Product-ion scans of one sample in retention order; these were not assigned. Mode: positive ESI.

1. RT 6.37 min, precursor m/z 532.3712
m/z, Abundance
104.076, 24.4
146.956, 6.5
473.296, 100.0
474.299, 27.0
475.301, 4.2
532.371, 13.3

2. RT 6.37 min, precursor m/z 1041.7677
m/z, Abundance
104.076, 28.7
473.297, 38.7
474.300, 8.9
510.388, 5.6
532.372, 100.0
533.375, 26.9
534.376, 4.9
1041.770, 11.2

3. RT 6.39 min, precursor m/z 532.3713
m/z, Abundance
104.076, 19.6
146.956, 5.6
473.296, 100.0
474.299, 26.4
475.303, 4.5
532.371, 14.7

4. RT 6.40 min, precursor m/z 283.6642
m/z, Abundance
105.038, 63.7
107.055, 100.0
119.056, 66.0
121.072, 76.8
133.073, 48.7
145.075, 49.8
147.090, 65.1
159.093, 87.1
161.108, 56.9
173.110, 51.7

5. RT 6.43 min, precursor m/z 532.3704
m/z, Abundance
86.063, 5.7
104.076, 19.3
146.955, 5.0
473.295, 100.0
474.299, 24.4
475.302, 5.9
532.371, 12.4

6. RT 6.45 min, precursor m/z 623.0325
m/z, Abundance
325.201, 18.4
393.963, 14.1
413.969, 9.0
415.966, 10.5
455.982, 13.6
475.990, 16.6
477.985, 28.2
540.004, 76.4
558.016, 23.7
623.032, 100.0

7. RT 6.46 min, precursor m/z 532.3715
m/z, Abundance
104.076, 18.9
130.095, 4.6
146.955, 5.6
471.276, 4.4
473.295, 100.0
474.299, 30.4
475.299, 4.4
532.372, 13.3

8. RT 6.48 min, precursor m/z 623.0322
m/z, Abundance
323.186, 11.8
325.202, 24.3
393.963, 16.4
415.964, 11.4
455.983, 18.7
475.988, 17.3
477.984, 33.1
540.003, 92.7
558.016, 27.0
623.032, 100.0

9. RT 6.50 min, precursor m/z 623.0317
m/z, Abundance
393.963, 15.8
413.970, 9.5
415.965, 9.7
455.982, 14.9
475.990, 13.3
477.984, 28.7
540.004, 83.3
541.005, 9.1
558.015, 22.2
623.032, 100.0

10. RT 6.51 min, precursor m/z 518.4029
m/z, Abundance
104.076, 51.8
105.080, 3.7
132.073, 11.9
385.270, 2.3
518.402, 100.0

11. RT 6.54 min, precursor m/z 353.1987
m/z, Abundance
91.021, 11.4
105.039, 16.3
111.051, 10.9
119.055, 9.6
279.185, 10.7
299.210, 25.8
309.160, 15.8
317.224, 13.5
351.166, 10.9
353.199, 100.0

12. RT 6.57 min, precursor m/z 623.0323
m/z, Abundance
393.963, 16.2
413.969, 8.6
415.966, 11.3
455.982, 13.9
475.989, 17.6
477.985, 31.4
540.004, 83.6
541.006, 8.9
558.015, 23.3
623.032, 100.0

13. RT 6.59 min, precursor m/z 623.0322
m/z, Abundance
325.203, 11.4
393.964, 17.2
415.965, 10.8
455.983, 17.8
475.989, 20.0
477.985, 34.3
540.004, 91.8
541.006, 12.0
558.016, 29.9
623.031, 100.0

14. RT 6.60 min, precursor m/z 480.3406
m/z, Abundance
98.064, 6.8
154.986, 7.1
308.319, 100.0
309.322, 29.8
326.331, 16.2
480.339, 9.9

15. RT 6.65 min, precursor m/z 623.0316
m/z, Abundance
393.964, 16.9
413.970, 11.9
415.966, 10.4
455.982, 16.6
475.989, 17.4
477.985, 32.4
540.004, 84.7
541.005, 9.6
558.014, 28.0
623.032, 100.0

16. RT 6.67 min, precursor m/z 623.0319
m/z, Abundance
331.942, 10.5
393.963, 16.8
413.970, 11.1
455.982, 15.6
475.989, 17.6
477.985, 34.5
540.004, 88.8
541.006, 10.8
558.014, 26.0
623.032, 100.0

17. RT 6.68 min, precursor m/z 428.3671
m/z, Abundance
84.994, 100.0
85.998, 4.0
144.076, 14.9
267.253, 4.3
369.291, 17.2
370.294, 4.5
428.367, 95.9

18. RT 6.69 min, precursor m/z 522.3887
m/z, Abundance
86.062, 13.6
104.076, 83.1
105.080, 5.6
124.971, 32.3
166.039, 7.2
181.004, 25.7
184.051, 95.8
185.055, 5.3
240.082, 31.9
522.389, 100.0

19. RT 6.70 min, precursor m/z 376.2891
m/z, Abundance
294.302, 38.6
295.306, 7.9
330.281, 100.0
331.285, 17.8
332.279, 25.5

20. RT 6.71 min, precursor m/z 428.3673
m/z, Abundance
84.994, 100.0
85.998, 5.6
144.076, 15.2
267.253, 4.3
369.292, 19.6
370.294, 4.2
428.367, 89.3

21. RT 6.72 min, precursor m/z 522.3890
m/z, Abundance
86.063, 14.0
104.075, 70.2
124.971, 33.6
166.040, 6.1
181.003, 24.3
184.051, 100.0
185.054, 7.4
240.082, 30.5
519.259, 8.9
522.389, 90.2

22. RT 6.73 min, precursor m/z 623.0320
m/z, Abundance
331.941, 9.2
393.962, 14.9
413.969, 8.8
415.965, 9.9
455.983, 16.1
475.989, 16.9
477.985, 29.3
540.003, 73.2
558.014, 23.3
623.032, 100.0

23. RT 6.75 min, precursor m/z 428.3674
m/z, Abundance
84.994, 100.0
144.077, 16.9
267.252, 6.6
341.166, 4.2
369.291, 14.7
370.292, 6.6
428.366, 95.4

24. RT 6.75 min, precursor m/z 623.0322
m/z, Abundance
331.943, 7.1
393.962, 14.6
413.970, 9.5
415.966, 11.7
455.982, 14.6
475.989, 15.2
477.986, 26.2
540.004, 75.0
558.015, 23.3
623.032, 100.0

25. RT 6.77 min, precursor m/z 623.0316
m/z, Abundance
331.942, 8.8
393.963, 15.2
413.970, 10.3
415.964, 9.2
455.983, 14.0
475.988, 15.0
477.985, 30.0
540.003, 76.4
558.016, 28.5
623.031, 100.0

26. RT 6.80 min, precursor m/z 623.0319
m/z, Abundance
393.962, 17.6
413.969, 11.6
415.965, 11.6
455.982, 12.8
475.989, 14.7
477.985, 30.3
540.003, 79.7
541.006, 8.4
558.014, 28.7
623.032, 100.0

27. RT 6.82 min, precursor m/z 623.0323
m/z, Abundance
393.962, 15.2
413.969, 10.3
415.965, 10.6
455.982, 16.8
475.990, 18.0
477.986, 31.5
540.003, 84.3
541.007, 10.1
558.014, 28.7
623.031, 100.0

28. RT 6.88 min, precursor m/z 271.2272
m/z, Abundance
93.037, 64.0
95.053, 49.2
105.039, 61.1
107.055, 100.0
109.071, 45.6
119.057, 74.7
121.072, 50.0
133.074, 51.3
159.092, 45.2
161.108, 45.2

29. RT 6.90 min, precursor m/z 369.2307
m/z, Abundance
105.039, 4.0
107.054, 3.3
119.055, 3.6
121.073, 2.6
135.090, 2.1
145.075, 2.3
147.092, 2.7
159.091, 2.6
309.207, 10.1
369.231, 100.0

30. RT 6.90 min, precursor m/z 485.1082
m/z, Abundance
107.055, 0.8
133.074, 1.0
147.092, 0.9
223.045, 0.9
224.047, 1.2
225.037, 1.7
227.020, 1.3
301.048, 0.9
481.257, 0.8
485.107, 100.0

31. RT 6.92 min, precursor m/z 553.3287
m/z, Abundance
104.075, 20.1
121.072, 12.5
133.073, 12.1
145.075, 19.7
183.093, 12.5
184.051, 100.0
211.128, 24.5
485.110, 33.5
486.108, 15.5
553.333, 11.2

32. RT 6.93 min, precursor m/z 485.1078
m/z, Abundance
104.075, 2.1
224.047, 1.4
225.037, 2.0
227.022, 2.7
251.026, 1.3
299.049, 1.7
300.052, 1.7
301.048, 2.1
483.327, 1.5
485.108, 100.0

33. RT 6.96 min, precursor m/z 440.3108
m/z, Abundance
84.994, 1.7
152.043, 7.9
166.060, 2.1
236.143, 1.8
360.312, 6.4
361.318, 1.6
376.309, 19.5
377.311, 5.9
425.287, 3.1
440.310, 100.0

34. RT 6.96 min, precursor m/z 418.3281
m/z, Abundance
108.017, 11.9
336.315, 39.5
337.319, 9.8
354.327, 100.0
355.329, 23.0

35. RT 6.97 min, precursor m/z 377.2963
m/z, Abundance
107.054, 6.2
109.034, 7.8
121.074, 4.6
123.052, 45.4
179.120, 100.0
180.124, 12.1
321.231, 56.3
322.234, 7.3
359.286, 9.5
377.297, 82.6

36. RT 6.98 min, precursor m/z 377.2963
m/z, Abundance
95.053, 8.0
109.034, 7.7
123.052, 77.3
124.056, 7.1
135.053, 7.4
179.121, 38.1
321.230, 70.2
322.234, 10.8
359.284, 10.0
377.296, 100.0

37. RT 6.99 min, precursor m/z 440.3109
m/z, Abundance
95.054, 4.0
152.042, 7.0
166.058, 5.0
184.049, 4.2
211.075, 5.7
376.310, 23.1
377.310, 8.1
421.265, 13.3
422.262, 5.2
440.312, 100.0

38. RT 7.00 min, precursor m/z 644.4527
m/z, Abundance
264.253, 74.1
280.248, 27.9
325.203, 17.3
500.478, 25.8
502.495, 100.0
503.499, 27.7
518.491, 26.5
520.506, 91.3
521.508, 35.3
644.450, 52.4

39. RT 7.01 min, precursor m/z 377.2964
m/z, Abundance
109.070, 10.5
123.052, 84.8
137.069, 11.3
161.106, 11.4
179.121, 58.5
311.179, 15.6
321.231, 63.0
322.236, 14.8
359.279, 13.2
377.295, 100.0

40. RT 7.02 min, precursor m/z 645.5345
m/z, Abundance
262.237, 25.0
264.253, 91.1
280.250, 44.3
500.478, 31.8
502.494, 96.8
503.499, 46.1
518.491, 32.0
520.506, 100.0
521.508, 45.0
643.432, 26.0

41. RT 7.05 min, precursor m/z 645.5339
m/z, Abundance
264.254, 75.2
265.257, 19.9
280.249, 36.1
500.480, 29.2
502.494, 97.2
503.499, 37.3
518.492, 23.9
520.505, 100.0
521.508, 43.9
522.521, 22.8

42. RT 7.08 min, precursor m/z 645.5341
m/z, Abundance
264.253, 76.5
280.250, 29.8
341.196, 22.5
500.479, 34.2
502.495, 97.8
503.499, 39.6
518.490, 29.0
520.506, 100.0
521.508, 38.1
522.519, 23.2

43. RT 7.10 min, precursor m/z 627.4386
m/z, Abundance
325.202, 100.0
326.206, 25.9
327.217, 10.9
343.213, 4.2
624.033, 6.9

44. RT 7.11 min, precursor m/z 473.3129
m/z, Abundance
313.191, 5.0
315.222, 7.5
331.203, 4.8
341.165, 6.6
359.181, 6.0
375.241, 4.7
412.275, 100.0
413.278, 27.5
414.284, 5.6
471.314, 14.0

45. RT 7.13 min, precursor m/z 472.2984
m/z, Abundance
97.069, 5.5
105.039, 3.1
145.075, 5.1
313.189, 2.7
412.274, 64.3
413.277, 17.4
414.281, 4.2
455.346, 2.8
469.440, 3.2
472.298, 100.0

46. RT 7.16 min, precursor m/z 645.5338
m/z, Abundance
264.254, 79.0
280.248, 35.1
500.479, 25.0
502.494, 100.0
503.497, 35.7
518.489, 24.6
520.505, 92.1
521.511, 42.3
522.521, 26.1
643.431, 16.7

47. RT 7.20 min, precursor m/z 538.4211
m/z, Abundance
86.062, 12.0
104.076, 100.0
105.079, 5.5
124.971, 18.5
184.051, 77.2
185.055, 4.1
538.421, 81.6

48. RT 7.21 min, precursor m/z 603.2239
m/z, Abundance
498.201, 59.5
499.208, 70.1
500.212, 33.6
501.223, 11.3
527.204, 80.4
528.207, 30.0
529.216, 17.0
543.200, 13.8
544.207, 13.4
603.222, 100.0

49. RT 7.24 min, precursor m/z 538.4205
m/z, Abundance
86.063, 8.4
104.076, 100.0
105.079, 7.1
124.971, 12.8
184.051, 53.4
538.421, 61.4

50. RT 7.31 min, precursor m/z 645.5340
m/z, Abundance
264.254, 77.3
280.250, 34.4
500.480, 33.3
502.494, 100.0
503.498, 43.7
518.489, 33.8
520.507, 99.7
521.508, 34.7
522.520, 44.1
643.433, 22.1

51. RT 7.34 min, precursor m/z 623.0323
m/z, Abundance
393.963, 16.5
413.971, 9.9
415.966, 9.9
455.983, 14.0
475.990, 17.6
477.985, 33.3
540.004, 77.7
541.006, 8.9
558.015, 25.9
623.032, 100.0

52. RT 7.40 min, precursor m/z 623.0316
m/z, Abundance
393.962, 16.0
413.970, 10.7
415.965, 11.8
455.982, 14.5
475.988, 16.0
477.985, 28.9
540.004, 86.4
541.005, 8.9
558.016, 25.3
623.032, 100.0

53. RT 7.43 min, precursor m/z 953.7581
m/z, Abundance
75.008, 6.3
93.022, 32.5
184.051, 6.1
229.051, 6.5
345.326, 100.0
346.328, 18.8
423.343, 7.7
499.354, 22.4
500.354, 6.8
553.255, 8.3

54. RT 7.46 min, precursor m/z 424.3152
m/z, Abundance
136.046, 7.0
150.064, 4.5
178.097, 3.3
206.131, 2.0
220.148, 3.2
360.314, 14.5
361.317, 3.8
409.292, 3.1
422.298, 2.6
424.315, 100.0

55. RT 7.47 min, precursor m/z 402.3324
m/z, Abundance
108.017, 10.7
338.331, 100.0
339.336, 22.4

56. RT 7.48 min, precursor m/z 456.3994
m/z, Abundance
84.994, 64.4
144.075, 10.0
295.285, 3.9
397.325, 14.3
398.326, 5.2
456.399, 100.0

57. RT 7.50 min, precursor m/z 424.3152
m/z, Abundance
136.047, 5.1
150.065, 4.2
178.097, 4.8
220.151, 3.5
325.200, 4.5
360.315, 14.0
361.321, 2.6
367.172, 2.6
422.301, 3.8
424.315, 100.0

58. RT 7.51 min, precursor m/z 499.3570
m/z, Abundance
91.023, 1.6
104.936, 1.4
117.041, 1.8
159.098, 1.4
367.315, 2.8
374.262, 1.6
485.326, 1.6
497.351, 9.9
497.552, 1.6
499.358, 100.0

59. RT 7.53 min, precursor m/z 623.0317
m/z, Abundance
331.943, 8.7
393.962, 17.6
413.970, 10.8
455.980, 14.9
475.989, 17.6
477.985, 32.5
540.004, 83.2
541.007, 10.4
558.014, 28.2
623.032, 100.0

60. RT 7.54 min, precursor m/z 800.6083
m/z, Abundance
104.076, 20.0
132.074, 10.1
184.051, 96.0
185.053, 8.4
797.628, 5.2
798.632, 5.0
800.609, 100.0

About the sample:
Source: Sarcophyton glaucum
Instrument: maXis
Study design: Extracts of soft corals collected around an island in Indonesia were profiled by LC-MS/MS for molecular networking of diterpenoids such as cembranes. Samples are individual coral colonies plus reference samples, with no experimental intervention.
Preparation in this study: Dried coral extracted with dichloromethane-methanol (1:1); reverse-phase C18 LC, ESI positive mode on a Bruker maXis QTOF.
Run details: setting: marine, 5-30 m depth; extract: dichloromethane-methanol (1:1); material: soft coral, dried; method: C18 reverse phase, ESI positive, maXis
Data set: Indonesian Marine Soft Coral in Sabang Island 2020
